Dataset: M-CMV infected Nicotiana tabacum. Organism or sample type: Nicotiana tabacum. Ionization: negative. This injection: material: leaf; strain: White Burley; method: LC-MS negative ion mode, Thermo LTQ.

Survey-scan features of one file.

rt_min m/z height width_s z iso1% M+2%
3.55 334.4 1.0e3 4 - - -
3.55 535.7 8.8e2 4 - - -
3.55 442.4 7.5e2 7 - - -
3.55 646.6 6.7e2 3 - - -
3.55 440.9 6.6e2 4 - - -
3.55 604.5 6.6e2 5 - - -
3.56 470.4 7.7e2 26 - - -
3.56 371.3 6.1e2 5 - - -
3.56 377.9 6.0e2 6 - - -
3.56 611.9 5.9e2 7 - - -
3.56 819.5 5.9e2 4 - - -
3.56 487.0 6.0e2 5 - - -
3.57 369.1 9.3e2 5 - - -
3.57 366.5 8.6e2 5 - - -
3.57 286.9 6.6e2 15 - - -
3.58 435.2 1.7e3 2 - - -
3.58 411.0 7.9e2 4 - - -
3.58 325.2 6.7e2 7 - - -
3.58 502.4 6.4e2 6 - - -
3.59 623.4 1.6e3 2 1 42 -
3.59 206.6 1.5e3 3 - - -
3.59 731.1 1.0e3 3 - - -
3.59 280.6 8.9e2 3 - - -
3.59 286.0 7.9e2 2 - - -
3.60 507.5 1.6e3 2 - - -
3.60 490.5 1.3e3 5 1 34 -
3.60 356.6 8.4e2 14 - - -
3.60 340.5 6.0e2 4 - - -
3.61 299.3 4.1e3 2 - - -
3.61 239.1 2.5e3 2 1 28 -
3.61 535.2 1.7e3 3 - - -
3.61 300.4 1.5e3 2 - - -
3.61 519.2 1.0e3 3 - - -
3.61 598.3 6.7e2 6 - - -
3.61 383.1 6.6e2 7 - - -
3.61 375.0 5.8e2 3 - - -
3.61 835.3 3.5e3 2 1 53 -
3.61 449.4 1.1e3 7 - - -
3.61 258.8 9.9e2 5 - - -
3.61 610.5 6.9e2 4 - - -
3.62 160.2 1.1e3 9 - - -
3.62 350.6 1.1e3 28 - - -
3.62 373.3 8.2e2 2 - - -
3.62 280.3 7.2e2 2 - - -
3.62 400.8 6.9e2 7 - - -
3.62 454.5 6.9e2 3 - - -
3.62 476.9 6.1e2 8 - - -
3.62 421.3 6.0e2 4 - - -
3.63 436.9 7.4e2 6 - - -
3.63 851.2 6.5e2 4 1 54 -
3.63 353.0 6.3e2 5 - - -
3.63 334.9 6.0e2 5 - - -
3.63 803.5 5.9e2 4 - - -
3.64 783.4 2.1e3 2 - - -
3.64 331.1 1.5e3 2 - - -
3.64 565.3 9.2e2 3 1 55 -
3.64 455.0 6.2e2 5 - - -
3.65 413.1 5.4e3 2 1 29 -
3.65 456.9 2.5e3 2 1 37 -
3.65 601.0 1.5e3 5 1 56 -
3.65 393.1 1.1e3 2 1 38 -
3.65 456.1 1.1e3 2 - - -
3.65 557.3 7.7e2 5 - - -
3.65 379.1 7.1e2 9 - - -
3.65 467.4 6.2e2 10 - - -
3.65 228.2 3.6e3 3 - - -
3.65 431.4 3.0e3 2 1 19 19
3.65 543.0 1.8e3 2 - - -
3.65 315.2 1.2e3 3 1 35 -
3.65 371.3 1.2e3 4 - - -
3.65 514.3 9.2e2 2 - - -
3.65 562.8 7.2e2 4 - - -
3.65 507.9 6.3e2 5 - - -
3.65 540.7 6.3e2 4 - - -
3.65 622.4 6.3e2 6 - - -
3.66 843.3 2.2e3 2 1 32 -
3.66 859.3 7.5e2 2 - - -
3.67 698.4 1.0e3 4 - - -
3.67 824.3 6.9e2 3 1 63 -
3.67 319.4 6.2e2 7 - - -
3.68 499.1 1.6e3 3 - - -
3.68 500.1 1.0e3 2 - - -
3.68 564.7 6.9e2 5 - - -
3.68 705.5 6.9e2 9 - - -
3.69 603.0 1.7e3 3 1 52 27
3.69 258.4 1.1e3 5 - - -
3.69 301.0 1.0e3 3 - - -
3.69 320.5 6.9e2 5 - - -
3.69 506.5 5.9e2 3 - - -
3.70 221.1 3.4e3 3 - - -
3.70 517.2 1.7e3 2 - - -
3.70 688.3 8.3e2 4 1 46 -
3.70 720.7 6.0e2 3 - - -
3.70 272.8 1.0e3 12 - - -
3.70 426.3 9.5e2 4 - - -
3.70 399.2 7.7e2 7 - - -
3.71 481.3 5.3e3 3 1 40 -
3.71 634.5 8.3e2 1 - - -
3.71 663.6 7.3e2 5 - - -
3.71 488.6 6.2e2 2 - - -
3.72 595.1 1.2e3 6 - - -
3.72 542.0 9.0e2 1 - - -
3.73 463.2 2.8e3 2 1 19 -
3.74 509.3 1.5e3 2 1 40 -
3.74 601.4 7.7e2 8 - - -
3.74 365.0 7.5e2 4 - - -
3.74 493.3 7.2e2 9 - - -
3.74 513.4 7.0e2 5 - - -
3.74 418.7 6.8e2 11 - - -
3.74 376.9 6.1e2 3 - - -
3.74 407.3 6.0e2 6 - - -
3.75 339.1 1.3e3 2 - - -
3.75 423.1 8.3e2 3 - - -
3.75 491.4 7.1e2 3 - - -
3.75 366.6 6.8e2 9 - - -
3.75 434.2 6.3e2 6 - - -
3.75 308.8 6.2e2 6 - - -
3.75 429.2 1.4e3 3 - - -
3.75 420.8 6.7e2 6 - - -
3.75 266.2 6.5e2 5 - - -
3.75 570.6 6.2e2 3 - - -
3.75 417.2 6.2e2 7 - - -
3.76 803.4 2.0e3 3 1 65 -
3.76 386.4 6.8e2 7 - - -
3.76 465.1 6.8e2 9 - - -
3.76 404.1 6.0e2 5 - - -
3.77 321.1 3.1e3 2 - - -
3.77 253.1 2.2e3 2 - - -
3.77 322.3 1.2e3 1 - - -
3.77 519.3 1.1e3 3 - - -
3.77 579.0 8.0e2 7 - - -
3.77 477.1 7.7e2 3 1 47 -
3.77 539.1 7.5e2 5 - - -
3.78 516.5 3.9e3 3 - - -
3.78 405.3 1.1e3 3 - - -
3.78 424.3 1.1e3 3 - - -
3.78 337.1 8.1e2 2 - - -
3.78 425.3 7.1e2 7 - - -
3.78 554.9 6.4e2 4 - - -
3.78 433.2 6.1e2 5 - - -
3.78 494.9 6.0e2 8 - - -
3.79 387.3 1.1e3 2 - - -
3.79 349.2 7.3e2 5 - - -
3.79 576.6 6.3e2 10 - - -
3.79 289.2 3.5e3 2 1 30 21
3.79 461.3 1.3e3 4 - - -
3.79 821.2 8.1e2 6 - - -
3.79 585.7 7.8e2 2 - - -
3.79 445.3 7.5e2 7 - - -
3.79 514.3 6.4e2 3 - - -
3.79 487.1 6.1e2 5 - - -
3.80 415.3 2.2e3 2 - - -
3.80 358.7 9.4e2 7 - - -
3.80 363.0 7.4e2 5 - - -
3.80 564.3 7.2e2 3 - - -
3.80 535.6 6.9e2 10 - - -
3.80 600.5 6.4e2 8 - - -
3.80 551.2 6.4e2 7 - - -
3.80 309.3 5.9e2 12 - - -
3.81 820.5 9.1e2 5 - - -
3.81 329.2 8.4e2 5 - - -
3.81 323.1 8.1e2 7 - - -
3.81 454.3 6.8e2 4 - - -
3.81 456.3 6.4e2 8 - - -
3.82 162.1 2.7e3 3 - - -
3.82 307.1 1.5e3 7 - - -
3.82 281.1 1.5e3 31 - - -
3.82 272.8 1.3e3 5 - - -
3.82 350.5 1.1e3 9 - - -
3.82 282.3 8.9e2 9 - - -
3.82 646.9 6.3e2 5 - - -
3.83 401.0 1.6e3 2 - - -
3.83 402.0 1.3e3 3 - - -
3.83 280.3 1.0e3 3 - - -
3.83 685.4 7.9e2 5 - - -
3.83 377.1 7.8e2 5 - - -
3.83 319.7 7.3e2 6 - - -
3.83 313.0 6.9e2 16 - - -
3.84 411.2 7.9e2 10 - - -
3.84 686.3 6.4e2 4 - - -
3.84 339.2 2.6e3 2 - - -
3.84 209.0 1.3e3 3 - - -
3.84 206.2 9.6e2 7 - - -
3.84 645.7 6.3e2 5 - - -
3.84 613.2 6.1e2 7 - - -
3.84 428.3 6.0e2 12 - - -
3.85 106.2 3.5e3 2 - - -
3.85 329.0 7.0e2 4 - - -
3.85 405.1 6.7e2 3 - - -
3.85 547.3 5.9e2 5 - - -
3.86 391.2 1.8e3 2 1 28 -
3.86 581.5 1.3e3 3 1 47 -
3.86 519.4 1.2e3 4 - - -
3.86 412.4 1.2e3 4 - - -
3.86 527.4 9.1e2 3 - - -
3.86 357.4 8.6e2 4 - - -
3.86 636.1 8.3e2 4 - - -
3.86 446.9 7.4e2 4 - - -
3.86 578.2 7.2e2 3 1 52 -
3.86 642.7 6.8e2 9 - - -
